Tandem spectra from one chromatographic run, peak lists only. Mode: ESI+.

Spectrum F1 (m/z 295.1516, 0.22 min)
strong (>30%): 180.903 188.928 224.949 242.959 244.959 270.956
medium (5-30%): 182.902 196.879 206.938 214.964 225.950 226.950 232.921 234.931 243.960 252.942 272.953 273.954

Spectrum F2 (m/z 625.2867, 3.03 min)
strong (>30%): 622.029
medium (5-30%): 477.991 540.005 558.015 623.031
weak (<5%): 148.076 182.080 287.138 331.954 351.956 393.972 413.976 415.974 455.988 475.994 478.993 541.009

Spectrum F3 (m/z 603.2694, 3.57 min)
strong (>30%): 245.069 263.080 415.164
medium (5-30%): 227.058 416.167
weak (<5%): 209.048 228.061 246.073 264.082 281.091 417.168 419.159 433.174

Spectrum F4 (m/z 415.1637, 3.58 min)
strong (>30%): 227.058 245.069 263.079
medium (5-30%): 153.021 209.048 228.062 246.073 264.083 415.163
weak (<5%): 171.031 189.044 211.088 247.072 265.081 281.090 287.161 412.268 413.241

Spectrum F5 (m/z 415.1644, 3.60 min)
strong (>30%): 227.058 245.069 263.079
medium (5-30%): 153.020 171.034 209.049 246.071 247.084 264.086 401.153 413.246 415.166
weak (<5%): 189.042 191.038 211.099 225.112 265.082 281.093

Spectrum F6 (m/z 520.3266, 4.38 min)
strong (>30%): 520.327
weak (<5%): 101.059 137.053 151.072 203.106 204.065 262.145 351.076 402.269 403.265 420.276 462.098

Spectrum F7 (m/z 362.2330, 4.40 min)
strong (>30%): 344.220 345.224 362.233
medium (5-30%): 143.083 190.086 218.120 316.227
weak (<5%): 131.085 132.081 135.120 149.134 177.087 256.055

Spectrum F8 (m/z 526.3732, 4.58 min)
strong (>30%): 526.375
medium (5-30%): 331.081 480.334 524.357
weak (<5%): 156.099 161.097 177.051 181.084 197.077 265.103 299.116 315.052 512.243

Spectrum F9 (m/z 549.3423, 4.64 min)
strong (>30%): 299.174 300.182 549.346
medium (5-30%): 301.185 424.262 425.267 547.360
weak (<5%): 123.041 145.063 159.075 197.077 227.151 299.132 302.195 350.168 353.215 426.270

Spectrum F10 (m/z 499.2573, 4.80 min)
strong (>30%): 269.106 287.116 305.127
medium (5-30%): 251.094 270.111 288.119 306.130 323.138 499.257
weak (<5%): 123.040 213.078 231.087 252.095 267.125 271.111 307.138 309.119 386.274

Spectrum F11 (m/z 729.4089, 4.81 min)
strong (>30%): 305.125 499.257
medium (5-30%): 269.103 287.116 306.131 500.260 501.265
weak (<5%): 147.044 251.118 288.120 307.128 323.134 329.059 351.209 383.175 489.258 497.232 517.270

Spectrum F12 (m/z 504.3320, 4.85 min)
strong (>30%): 504.332
medium (5-30%): 275.120 386.269 404.278
weak (<5%): 95.049 101.060 134.073 147.045 181.086 287.120 368.250 501.267 502.334

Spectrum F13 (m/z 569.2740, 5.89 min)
strong (>30%): 569.275
medium (5-30%): 567.248
weak (<5%): 136.072 437.187 488.277 493.198 523.228 567.327

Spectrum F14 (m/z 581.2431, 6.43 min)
strong (>30%): 581.241
medium (5-30%): 123.037 397.201 508.138 508.197 509.217 535.232 579.354
weak (<5%): 125.095 336.186

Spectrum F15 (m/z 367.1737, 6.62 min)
strong (>30%): 365.266
medium (5-30%): 95.086 109.064 121.063 123.117 165.090 194.089 194.129 347.260
weak (<5%): 161.095

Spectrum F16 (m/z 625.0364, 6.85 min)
strong (>30%): 622.028
medium (5-30%): 540.005 623.032
weak (<5%): 289.944 331.951 351.961 393.972 413.981 415.971 455.987 457.985 475.992 477.988 541.010 558.015 621.916 625.033

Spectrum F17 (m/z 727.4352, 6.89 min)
strong (>30%): 727.432
medium (5-30%): 683.403
weak (<5%): 121.061 133.086 134.086 137.059 144.077 149.095 166.086 247.205 251.123 291.230 307.150 407.194 453.248 684.428 684.896 724.942

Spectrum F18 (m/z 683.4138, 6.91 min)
strong (>30%): 683.410
medium (5-30%): 247.203
weak (<5%): 121.065 122.066 133.083 135.079 144.076 165.093 167.071 291.231 381.185 437.210 451.238 640.349 681.399

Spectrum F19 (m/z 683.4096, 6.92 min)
strong (>30%): 683.407
medium (5-30%): 89.059
weak (<5%): 85.028 121.061 133.083 137.055 155.102 197.077 237.113 247.207 291.229 640.362 681.409

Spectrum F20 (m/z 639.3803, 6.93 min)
strong (>30%): 639.383
weak (<5%): 89.060 123.040 133.083 166.097 177.114 636.395 637.365

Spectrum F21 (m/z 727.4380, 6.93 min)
strong (>30%): 727.436
medium (5-30%): 89.058 177.088 724.500
weak (<5%): 123.077 133.086 166.090 181.085 325.138 369.186 437.197

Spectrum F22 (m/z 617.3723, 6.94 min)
strong (>30%): 540.007 617.368
medium (5-30%): 125.992 289.943 291.236 331.955 351.957 393.970 413.976 415.973 455.980 475.997 477.992 558.014
weak (<5%): 133.085 247.202 353.950 457.992

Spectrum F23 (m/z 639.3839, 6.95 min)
strong (>30%): 639.384
medium (5-30%): 295.161
weak (<5%): 89.060 133.085 135.082 177.107 293.142 319.228

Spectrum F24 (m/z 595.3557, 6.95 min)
strong (>30%): 595.356
medium (5-30%): 89.060 165.089 592.348
weak (<5%): 123.039 133.086 177.112 221.147 237.115 247.206 295.120 391.202 451.217 537.309

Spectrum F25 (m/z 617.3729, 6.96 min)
strong (>30%): 540.008 558.012 617.369
medium (5-30%): 125.996 137.056 209.081 287.949 331.954 351.964 353.956 393.971 413.977 415.970 455.988 457.987 475.993 477.987 539.936

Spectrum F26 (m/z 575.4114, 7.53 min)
strong (>30%): 575.411
medium (5-30%): 181.081 209.076
weak (<5%): 139.075 535.268

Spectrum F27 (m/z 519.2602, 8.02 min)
strong (>30%): 519.259
medium (5-30%): 307.111 363.170 364.176 462.239
weak (<5%): 197.079 237.110 251.124 265.140 449.266 450.271 463.243 493.257

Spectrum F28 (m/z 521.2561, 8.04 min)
strong (>30%): 521.254
medium (5-30%): 519.262
weak (<5%): 235.130 433.205 448.222 449.273 450.271 461.243 462.245 463.243 478.237 479.246 492.218 493.221 493.261 494.262 506.231 519.379

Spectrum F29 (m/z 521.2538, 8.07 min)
strong (>30%): 521.256
medium (5-30%): 462.243 519.263
weak (<5%): 95.087 193.084 211.092 237.106 295.155 433.205 434.247 449.232 449.272 450.272 463.241 478.223 492.224 493.264 519.407

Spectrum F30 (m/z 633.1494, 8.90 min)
strong (>30%): 633.149
medium (5-30%): 197.078 209.074 357.067
weak (<5%): 123.040 177.087 181.087 223.062 224.058 237.112 255.121 271.124 295.146 311.142 329.158 355.069 358.068 381.189

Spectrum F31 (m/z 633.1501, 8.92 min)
strong (>30%): 633.151
medium (5-30%): 123.039 137.055 193.085 195.099 211.094 237.106 293.133 329.152 356.068 357.070
weak (<5%): 137.094 179.106 181.082 197.078 355.066 631.336 631.411

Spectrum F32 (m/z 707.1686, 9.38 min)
strong (>30%): 707.169
weak (<5%): 123.041 137.056 181.082 184.888 209.078 223.064 225.048 251.122 285.004 302.057 355.067 356.071 357.062 379.188 431.256 705.374 705.496

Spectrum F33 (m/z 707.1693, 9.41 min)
strong (>30%): 707.167
weak (<5%): 123.039 137.056 197.078 205.083 216.928 223.062 237.107 279.152 295.144 300.060 301.061 329.160 356.074 399.195 401.182 431.079 705.375

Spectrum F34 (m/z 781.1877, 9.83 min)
strong (>30%): 781.187
medium (5-30%): 355.069 357.069
weak (<5%): 123.039 137.056 181.083 223.062 237.108 255.120 301.061 311.148 337.154 361.030 372.104 385.191 397.189 425.217 779.530

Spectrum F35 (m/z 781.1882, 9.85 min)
strong (>30%): 781.188
medium (5-30%): 123.041 357.067
weak (<5%): 137.057 181.081 195.100 197.076 237.112 251.125 299.061 323.147 355.065 356.073 381.185 415.198 423.194 779.393 779.521

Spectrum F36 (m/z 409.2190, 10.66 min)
strong (>30%): 123.041 179.068 237.110 409.221
medium (5-30%): 177.087 179.104 193.082 195.098 223.094 235.133 238.112 277.141 291.159 293.136 295.150 351.175 407.203 407.249

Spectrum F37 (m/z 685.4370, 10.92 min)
strong (>30%): 685.436
weak (<5%): 123.041 137.056 158.961 181.083 193.083 195.098 197.077 209.078 237.112 251.125 255.120 295.148 311.146 323.147 325.164 351.178 369.186

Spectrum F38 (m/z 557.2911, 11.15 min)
strong (>30%): 123.040 137.056 181.083 195.100 209.076 223.093 237.109 251.124 295.153 311.146 557.294
medium (5-30%): 90.977 158.964 179.066 193.083 253.105 255.117 555.282

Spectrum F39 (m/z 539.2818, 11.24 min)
strong (>30%): 282.279
medium (5-30%): 123.041 181.081 195.098 237.108 281.295 283.281 295.152 299.305 537.262
weak (<5%): 221.113 235.129 251.124 284.285 300.313 307.153 537.301 539.281

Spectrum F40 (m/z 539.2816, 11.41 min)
strong (>30%): 123.040 282.279
medium (5-30%): 137.055 177.090 181.081 193.083 209.079 235.130 237.109 251.124 281.294 283.282 293.135 295.150 299.305 353.194 537.261 537.305

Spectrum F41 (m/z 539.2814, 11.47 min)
strong (>30%): 123.041 237.111 282.279 299.306
medium (5-30%): 181.086 193.080 195.097 209.076 235.129 251.126 267.117 281.295 283.282 293.133 295.149 351.176 537.261 539.283

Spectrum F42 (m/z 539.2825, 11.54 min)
strong (>30%): 123.041 181.081 237.109 251.124 282.279 295.151
medium (5-30%): 179.067 195.100 221.117 223.096 235.133 267.117 281.294 283.282 299.306 351.179 537.265 539.282

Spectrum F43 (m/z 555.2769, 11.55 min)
strong (>30%): 123.040 137.055 163.072 179.065 181.081 193.086 195.097 197.078 209.079 235.128 237.110 251.122 295.152 311.145 369.190 552.633 553.292 555.270

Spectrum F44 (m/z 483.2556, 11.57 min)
strong (>30%): 123.041 179.066 181.082 193.083 195.097 209.078 237.108 251.121 295.152 483.253
medium (5-30%): 132.987 137.057 223.094 235.130 255.119 351.176 423.233 481.263

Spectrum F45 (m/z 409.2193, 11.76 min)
strong (>30%): 123.041 179.066 179.103 195.098 223.094 237.109 351.175 409.221
medium (5-30%): 177.090 209.074 235.128 291.156 293.136 295.153 349.163 349.202 407.199 407.238

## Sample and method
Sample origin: Ceratotherium simum simum
Mass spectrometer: maXis
Preparation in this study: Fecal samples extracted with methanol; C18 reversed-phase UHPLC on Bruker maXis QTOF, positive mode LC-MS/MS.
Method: C18 UHPLC, Bruker maXis QTOF, positive mode
Material: feces
Extract: methanol
Study: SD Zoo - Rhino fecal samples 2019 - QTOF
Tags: rhino, transition, fecal metabolome
